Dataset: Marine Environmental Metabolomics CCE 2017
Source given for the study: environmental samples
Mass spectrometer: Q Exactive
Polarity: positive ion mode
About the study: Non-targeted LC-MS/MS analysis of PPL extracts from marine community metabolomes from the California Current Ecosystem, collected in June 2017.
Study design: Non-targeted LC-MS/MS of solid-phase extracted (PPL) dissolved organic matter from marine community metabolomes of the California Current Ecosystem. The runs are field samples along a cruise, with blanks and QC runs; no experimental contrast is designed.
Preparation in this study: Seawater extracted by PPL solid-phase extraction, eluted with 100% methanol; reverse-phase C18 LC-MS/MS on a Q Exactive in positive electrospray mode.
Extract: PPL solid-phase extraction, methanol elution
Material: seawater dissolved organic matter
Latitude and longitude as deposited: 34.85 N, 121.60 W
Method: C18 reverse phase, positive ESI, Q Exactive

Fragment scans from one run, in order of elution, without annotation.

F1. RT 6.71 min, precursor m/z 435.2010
227.106 (6681)
297.109 (6642)
297.147 (6460)
311.125 (7494)
311.162 (7875)
339.157 (8097)
353.172 (6520)
357.132 (7499)
357.171 (6858)
371.188 (8655)
399.179 (9081)
403.130 (8865)
417.140 (7980)
417.197 (9999)

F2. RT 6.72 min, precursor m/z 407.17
223.113 (1256)
227.108 (1289)
241.122 (1337)
269.117 (1515)
283.133 (1548)
301.143 (1438)
329.138 (1683)
343.155 (1654)
347.149 (1570)
361.165 (1551)
375.141 (1664)
389.154 (1940)
389.204 (1482)
407.168 (9999)

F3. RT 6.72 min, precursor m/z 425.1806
199.112 (6638)
227.108 (6630)
241.123 (6426)
259.133 (6177)
269.117 (7795)
301.143 (8701)
315.122 (8439)
329.138 (9999)
333.133 (6572)
347.150 (9741)
361.165 (6809)
375.142 (6609)
393.159 (7998)
407.171 (7874)

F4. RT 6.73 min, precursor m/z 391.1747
149.023 (9999)
225.127 (1362)
267.138 (1181)
271.133 (1164)
285.148 (1719)
299.128 (1079)
313.143 (2120)
327.159 (1977)
331.154 (1658)
345.170 (1411)
355.153 (1097)
359.151 (1094)
373.165 (2632)
391.175 (7919)

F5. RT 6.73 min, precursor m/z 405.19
171.117 (2723)
267.138 (2906)
281.117 (2529)
281.153 (3480)
299.164 (2809)
309.148 (2506)
327.160 (3150)
341.175 (3798)
345.170 (2898)
359.187 (2696)
369.170 (2915)
373.123 (2514)
387.183 (5846)
405.192 (9999)

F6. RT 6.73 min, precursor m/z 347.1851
173.132 (5977)
185.133 (4081)
199.111 (4467)
201.127 (9523)
213.128 (3806)
229.122 (6700)
241.159 (5603)
269.154 (7713)
283.169 (6361)
287.164 (5682)
301.179 (4367)
311.163 (5198)
329.175 (9999)
347.186 (9056)

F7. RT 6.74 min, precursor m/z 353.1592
187.112 (2866)
215.107 (3474)
229.122 (3457)
233.117 (2419)
247.133 (2829)
257.117 (2507)
261.111 (2456)
275.128 (3423)
289.143 (3530)
293.138 (2907)
307.154 (2408)
321.134 (2428)
335.149 (3122)
353.159 (9999)

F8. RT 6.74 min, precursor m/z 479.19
107.086 (1145)
109.065 (1654)
119.086 (1255)
145.101 (1002)
173.096 (1071)
253.123 (1005)
271.096 (970)
295.132 (985)
355.154 (1114)
383.186 (995)
447.167 (1332)
447.347 (1231)
461.172 (1454)
479.191 (9999)

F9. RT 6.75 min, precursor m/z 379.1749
171.117 (3719)
213.127 (3655)
227.107 (3882)
241.122 (3636)
255.138 (4005)
283.133 (5079)
287.127 (3815)
301.143 (5928)
315.159 (6427)
329.138 (3609)
333.170 (4171)
343.154 (4329)
361.165 (6257)
379.176 (9999)

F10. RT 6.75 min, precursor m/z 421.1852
251.144 (1698)
279.138 (1634)
283.133 (1825)
297.148 (2321)
301.143 (1656)
315.159 (1703)
325.143 (2496)
329.171 (1673)
343.155 (2414)
357.170 (2079)
385.162 (2174)
389.163 (1704)
403.177 (2933)
421.188 (9999)

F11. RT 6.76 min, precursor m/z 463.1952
95.049 (6068)
107.086 (6281)
109.065 (6073)
123.080 (6043)
135.080 (6728)
173.096 (6656)
201.091 (6341)
225.128 (7870)
297.148 (6490)
367.153 (7295)
385.165 (7337)
431.176 (8926)
445.184 (9999)
447.348 (7963)

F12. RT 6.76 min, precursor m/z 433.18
145.101 (845)
253.123 (842)
281.153 (888)
295.133 (895)
309.148 (909)
313.143 (820)
323.164 (879)
337.143 (889)
355.154 (1321)
369.169 (1272)
373.162 (952)
387.180 (1133)
415.171 (1864)
433.185 (9999)

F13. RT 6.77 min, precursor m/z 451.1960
119.086 (7751)
173.097 (8128)
253.122 (8413)
295.132 (8072)
309.148 (7406)
327.159 (9864)
337.143 (7866)
355.155 (9682)
373.168 (9317)
387.181 (7672)
415.171 (9309)
419.177 (9999)
433.186 (7696)
447.346 (8564)

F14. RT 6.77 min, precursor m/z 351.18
157.101 (6069)
171.117 (5542)
187.112 (5129)
199.112 (5567)
217.122 (5377)
227.107 (5115)
231.101 (6030)
245.117 (6251)
273.112 (5666)
273.148 (8340)
287.164 (9404)
315.159 (6681)
333.170 (9387)
351.181 (9999)

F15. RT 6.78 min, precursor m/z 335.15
171.117 (3188)
173.132 (4748)
201.127 (2724)
215.107 (3230)
229.123 (3798)
243.138 (3423)
257.117 (3108)
271.133 (3359)
271.169 (3466)
289.143 (3896)
289.179 (3396)
317.138 (3994)
317.175 (4638)
335.148 (9999)

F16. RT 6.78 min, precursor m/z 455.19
123.081 (4387)
135.080 (4539)
173.096 (4712)
215.106 (4776)
229.122 (5014)
257.118 (4975)
271.133 (4681)
299.127 (6094)
313.143 (5010)
317.138 (4854)
359.149 (4875)
377.159 (6367)
405.155 (9999)
447.345 (5251)

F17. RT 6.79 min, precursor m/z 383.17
189.091 (5371)
203.106 (5805)
217.122 (6132)
227.107 (5331)
231.102 (5781)
231.138 (5864)
245.117 (9999)
259.132 (6684)
273.112 (7607)
287.127 (8310)
305.138 (8998)
319.154 (7109)
333.133 (5449)
365.158 (6977)

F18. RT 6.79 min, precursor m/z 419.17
225.127 (848)
239.108 (777)
253.122 (731)
267.137 (781)
281.117 (774)
295.132 (784)
341.139 (861)
341.176 (715)
355.193 (792)
383.187 (725)
387.143 (792)
401.151 (1391)
401.197 (879)
419.168 (9999)

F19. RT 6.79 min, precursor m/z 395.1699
215.107 (2815)
229.122 (3069)
243.102 (2235)
243.138 (2459)
257.117 (2954)
271.133 (3125)
289.143 (2695)
299.127 (2600)
303.122 (2380)
317.138 (4150)
331.153 (3330)
345.133 (2842)
377.158 (3742)
395.173 (9999)

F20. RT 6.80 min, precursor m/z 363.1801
157.101 (3192)
171.117 (3316)
243.139 (3401)
257.153 (4379)
271.167 (3646)
285.148 (5564)
299.164 (6141)
303.122 (3032)
303.158 (3387)
317.175 (4476)
327.159 (3980)
345.133 (2974)
345.170 (7298)
363.181 (9999)

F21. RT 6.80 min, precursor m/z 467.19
107.086 (2363)
119.085 (2280)
173.097 (2301)
227.107 (2052)
257.117 (2109)
283.132 (2346)
311.127 (2370)
329.138 (2060)
357.134 (2112)
371.149 (2274)
389.160 (2345)
435.166 (2051)
447.345 (2656)
467.191 (9999)

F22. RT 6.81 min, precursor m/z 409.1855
229.122 (4414)
243.138 (5894)
257.117 (5881)
271.133 (5413)
285.148 (6508)
299.127 (5289)
303.159 (4579)
313.143 (5868)
331.154 (5477)
345.170 (5852)
359.149 (5330)
373.164 (4968)
391.177 (7332)
409.188 (9999)

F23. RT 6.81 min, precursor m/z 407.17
227.108 (1703)
255.138 (1694)
269.117 (1647)
283.133 (1983)
301.143 (1548)
329.138 (2156)
343.157 (1429)
343.190 (1478)
347.150 (1448)
361.165 (1456)
375.144 (1681)
389.154 (2190)
389.205 (1744)
407.169 (9999)

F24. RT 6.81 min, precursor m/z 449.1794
213.091 (776)
223.112 (748)
255.138 (713)
265.122 (827)
325.143 (1062)
339.159 (784)
353.175 (808)
371.150 (802)
403.174 (718)
417.151 (1074)
431.159 (1169)
431.211 (719)
447.347 (1050)
449.184 (9999)

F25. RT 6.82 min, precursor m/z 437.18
185.096 (6825)
199.112 (6957)
213.091 (6547)
215.106 (6996)
227.107 (8334)
241.123 (7026)
255.138 (7778)
269.116 (7997)
283.132 (7470)
301.143 (8031)
311.127 (6835)
329.138 (7255)
343.154 (9999)
361.165 (8066)

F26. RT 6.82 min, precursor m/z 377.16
211.112 (1334)
215.107 (1387)
229.122 (1216)
243.101 (1792)
257.117 (1931)
271.132 (1452)
299.128 (1324)
303.123 (1367)
313.143 (1520)
313.179 (1261)
331.154 (1570)
341.176 (1384)
359.149 (4067)
377.158 (9999)

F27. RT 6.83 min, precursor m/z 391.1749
149.023 (9999)
211.112 (1003)
253.123 (1218)
267.138 (1164)
271.133 (1284)
285.148 (1567)
295.132 (1210)
299.164 (1008)
313.143 (1844)
327.158 (1412)
331.154 (1161)
345.170 (1355)
373.163 (2110)
391.174 (7309)

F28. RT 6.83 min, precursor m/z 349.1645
211.112 (2276)
215.107 (2213)
225.129 (2346)
229.123 (2895)
243.138 (3525)
257.153 (3132)
271.133 (3051)
285.148 (3657)
289.143 (3459)
303.159 (3872)
313.143 (2257)
331.153 (5639)
331.191 (2358)
349.165 (9999)

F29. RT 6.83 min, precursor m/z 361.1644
169.100 (1155)
171.117 (1136)
209.132 (1153)
241.123 (1297)
255.138 (1990)
269.153 (1900)
283.132 (1545)
297.149 (2478)
301.143 (1793)
315.159 (3005)
325.143 (1543)
343.154 (3257)
343.191 (1130)
361.164 (9999)

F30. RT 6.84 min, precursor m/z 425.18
227.107 (6154)
241.122 (6609)
255.102 (6315)
259.133 (6665)
269.117 (6899)
283.132 (5618)
287.128 (7756)
301.143 (7898)
315.122 (6080)
329.138 (7905)
347.150 (9999)
375.144 (5294)
393.155 (5637)
407.169 (5860)

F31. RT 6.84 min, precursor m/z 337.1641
159.117 (4571)
171.117 (4590)
213.127 (5285)
231.101 (4540)
231.138 (5903)
245.118 (4288)
245.154 (5434)
259.133 (8136)
273.148 (7701)
277.141 (4360)
291.159 (7521)
301.143 (5686)
319.154 (9999)
337.164 (8825)

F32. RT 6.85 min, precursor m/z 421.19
157.101 (1783)
241.122 (1708)
255.139 (1780)
269.154 (1669)
297.148 (2254)
311.163 (1665)
325.143 (1679)
343.155 (2353)
357.170 (1928)
371.151 (1729)
385.160 (2149)
389.161 (1993)
403.174 (2914)
421.188 (9999)

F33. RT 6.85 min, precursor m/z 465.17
119.085 (845)
135.080 (818)
161.096 (803)
199.111 (784)
281.115 (803)
299.125 (835)
309.147 (785)
327.158 (774)
369.171 (1071)
387.181 (906)
429.190 (1064)
433.139 (1141)
447.346 (870)
465.171 (9999)

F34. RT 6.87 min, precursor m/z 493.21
83.049 (1668)
95.049 (1604)
107.086 (1651)
121.101 (1575)
145.101 (1616)
147.080 (1500)
149.060 (1543)
173.096 (1673)
189.091 (1635)
227.106 (1742)
397.164 (1583)
447.347 (1984)
475.189 (1837)
493.208 (9999)

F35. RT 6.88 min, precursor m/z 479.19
119.086 (1027)
123.080 (920)
157.101 (905)
161.096 (948)
171.117 (947)
253.122 (1047)
281.117 (1091)
295.132 (925)
309.148 (942)
355.152 (920)
383.146 (950)
447.164 (1797)
447.344 (1485)
479.191 (9999)

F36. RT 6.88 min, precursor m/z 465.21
83.049 (5804)
239.105 (5568)
253.121 (5664)
267.136 (5808)
323.162 (5659)
327.157 (5480)
341.137 (5423)
355.153 (5454)
369.168 (8819)
387.142 (6319)
429.189 (5825)
433.143 (9999)
447.212 (6630)
447.345 (8102)

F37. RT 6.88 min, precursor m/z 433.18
109.065 (4152)
145.101 (4267)
211.112 (3943)
281.153 (4270)
295.133 (5543)
295.168 (4321)
309.148 (5877)
323.165 (4510)
355.154 (5030)
369.171 (4382)
373.166 (4280)
383.149 (3990)
401.164 (5111)
415.171 (9999)

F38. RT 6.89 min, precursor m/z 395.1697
201.091 (2502)
215.107 (3227)
243.138 (2778)
257.117 (3501)
271.133 (4316)
289.143 (2839)
299.127 (2981)
303.122 (2773)
317.138 (3789)
331.154 (2798)
359.148 (2502)
363.145 (3069)
377.155 (4006)
395.169 (9999)

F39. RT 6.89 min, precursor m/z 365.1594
157.101 (2724)
171.117 (2683)
199.112 (2756)
213.128 (2741)
227.107 (3166)
241.122 (2585)
259.133 (3488)
287.128 (4091)
301.143 (2683)
319.154 (3784)
329.174 (3178)
347.149 (4170)
347.186 (3603)
365.158 (9999)

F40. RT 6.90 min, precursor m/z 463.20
109.065 (1433)
119.086 (1427)
133.101 (1421)
199.112 (1355)
241.123 (1462)
283.132 (1365)
293.153 (1447)
339.159 (2244)
385.165 (1807)
431.128 (1376)
431.171 (1704)
445.184 (1616)
447.347 (1601)
463.201 (9999)

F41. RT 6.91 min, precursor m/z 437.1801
157.101 (1096)
239.107 (1221)
253.123 (1204)
271.132 (1282)
299.127 (1568)
313.143 (1171)
331.153 (1301)
341.138 (1420)
359.149 (1484)
377.159 (1341)
387.141 (1200)
405.153 (1452)
419.162 (1338)
437.186 (9999)

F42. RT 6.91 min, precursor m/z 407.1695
241.123 (1636)
269.118 (1454)
269.152 (1384)
283.132 (1579)
287.127 (1225)
301.143 (1265)
311.127 (1301)
329.138 (2130)
343.190 (1387)
371.189 (1257)
375.145 (1398)
389.154 (1841)
389.201 (1415)
407.168 (9999)

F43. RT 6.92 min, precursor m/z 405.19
107.085 (1961)
267.138 (2107)
281.154 (2053)
299.163 (2233)
309.148 (2341)
313.143 (1848)
327.158 (2962)
341.175 (2664)
345.170 (1898)
359.186 (2248)
373.125 (2180)
373.166 (2056)
387.182 (3750)
405.191 (9999)

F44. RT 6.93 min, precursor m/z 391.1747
149.023 (9999)
225.128 (1293)
253.124 (1356)
267.138 (1588)
285.148 (1455)
299.164 (1152)
313.143 (1710)
327.158 (1477)
331.154 (1539)
345.170 (2005)
355.154 (1112)
359.149 (1660)
373.165 (2763)
391.174 (7944)

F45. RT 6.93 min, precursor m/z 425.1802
227.107 (7056)
241.123 (7964)
255.101 (6577)
259.132 (7230)
269.117 (8146)
283.132 (6874)
287.127 (7234)
315.122 (7260)
329.139 (8163)
333.133 (6149)
347.150 (9999)
365.160 (6636)
375.142 (6581)
393.154 (7094)

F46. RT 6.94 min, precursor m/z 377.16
211.112 (1417)
257.117 (1319)
271.133 (1632)
271.168 (1516)
299.127 (1778)
299.163 (1456)
313.143 (1540)
313.179 (1534)
317.139 (1451)
331.154 (1775)
341.176 (1518)
359.148 (2214)
359.186 (1755)
377.158 (9999)

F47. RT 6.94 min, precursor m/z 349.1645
157.101 (2705)
211.112 (2514)
229.122 (3374)
243.138 (3044)
257.154 (2456)
271.133 (3139)
285.148 (3767)
285.184 (2451)
303.159 (4316)
303.195 (3266)
313.143 (2973)
331.154 (6640)
331.191 (3166)
349.165 (9999)

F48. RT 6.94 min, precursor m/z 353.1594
173.096 (4077)
187.112 (4912)
201.091 (3642)
215.107 (4626)
229.123 (4597)
233.116 (4074)
247.132 (4218)
257.117 (3737)
261.111 (4033)
275.128 (6855)
293.138 (4367)
303.122 (4240)
335.148 (6000)
353.159 (9999)

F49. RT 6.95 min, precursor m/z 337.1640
171.117 (2152)
203.107 (1743)
213.128 (3161)
217.122 (1878)
231.102 (1921)
231.138 (3005)
245.153 (1966)
259.133 (9999)
273.148 (3288)
277.144 (1782)
291.159 (2214)
301.143 (2365)
319.154 (6645)
337.164 (4733)

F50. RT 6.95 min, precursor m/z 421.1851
241.121 (1667)
255.138 (2102)
269.151 (1545)
283.132 (1637)
297.148 (1594)
311.164 (1921)
315.159 (1808)
325.143 (1857)
343.154 (2427)
357.170 (1876)
375.181 (2032)
389.161 (1910)
403.174 (2386)
421.187 (9999)

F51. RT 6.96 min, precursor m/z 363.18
215.107 (3404)
239.143 (3120)
243.138 (3505)
257.153 (3500)
267.138 (3101)
271.133 (3327)
285.112 (3388)
285.148 (4945)
299.164 (5041)
303.159 (3229)
317.175 (4628)
327.159 (3448)
345.170 (6822)
363.180 (9999)

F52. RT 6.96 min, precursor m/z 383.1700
199.112 (5717)
203.107 (5585)
217.122 (6054)
227.108 (6723)
231.102 (6142)
245.117 (8915)
259.132 (6889)
273.112 (7089)
287.127 (7758)
305.138 (9999)
319.154 (6279)
333.133 (7172)
351.142 (6528)
365.157 (7162)

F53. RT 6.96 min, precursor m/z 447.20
107.086 (3927)
119.086 (5182)
145.101 (4023)
157.102 (5746)
187.112 (4152)
211.112 (4143)
295.131 (4056)
309.147 (4803)
323.166 (4301)
369.170 (4792)
383.185 (5662)
397.168 (3863)
429.145 (9999)
429.192 (6580)

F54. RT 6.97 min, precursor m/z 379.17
199.112 (3311)
241.122 (4493)
255.138 (3867)
259.133 (3417)
273.148 (3945)
283.133 (4603)
301.143 (5617)
315.159 (5188)
319.155 (4309)
329.138 (3473)
333.170 (3796)
343.154 (3904)
361.165 (6782)
379.176 (9999)

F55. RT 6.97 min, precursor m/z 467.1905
107.086 (6657)
157.102 (7324)
199.112 (6828)
269.117 (8488)
283.133 (9999)
297.149 (7303)
301.144 (6935)
311.127 (7207)
343.155 (8921)
357.134 (9054)
371.150 (6849)
389.160 (6673)
435.164 (8061)
447.348 (9113)

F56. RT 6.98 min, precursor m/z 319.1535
135.080 (1616)
171.117 (2010)
185.132 (2026)
199.112 (3925)
213.127 (4199)
227.143 (2052)
241.122 (6576)
255.138 (6747)
259.097 (2071)
259.133 (4223)
273.149 (2959)
283.132 (2539)
301.143 (9999)
319.154 (7685)

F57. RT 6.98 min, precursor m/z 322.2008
121.065 (1276)
124.076 (823)
138.091 (397)
164.107 (190)
192.138 (306)
208.133 (239)
220.133 (565)
222.149 (199)
238.144 (284)
286.180 (397)
304.159 (258)
304.190 (2505)
305.138 (189)
322.201 (9999)

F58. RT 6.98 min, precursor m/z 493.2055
93.070 (1952)
107.086 (2648)
119.085 (1790)
131.085 (2201)
133.101 (2608)
145.101 (1950)
157.101 (2050)
209.133 (1898)
341.138 (1916)
369.169 (1934)
397.163 (1758)
447.344 (2795)
461.184 (2201)
493.208 (9999)

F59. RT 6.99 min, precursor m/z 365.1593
199.112 (2507)
227.107 (2636)
241.122 (2448)
245.117 (2729)
259.132 (2668)
287.128 (3376)
301.143 (2438)
301.179 (2676)
305.138 (2722)
329.175 (2401)
333.133 (2524)
347.149 (2883)
347.186 (3259)
365.158 (9999)

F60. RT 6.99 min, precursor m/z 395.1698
201.090 (2445)
211.113 (2456)
215.107 (2763)
229.122 (3025)
257.117 (4267)
271.133 (3715)
289.143 (2541)
299.127 (3459)
317.139 (3881)
331.154 (2531)
345.133 (3632)
363.144 (3044)
377.156 (3630)
395.169 (9999)
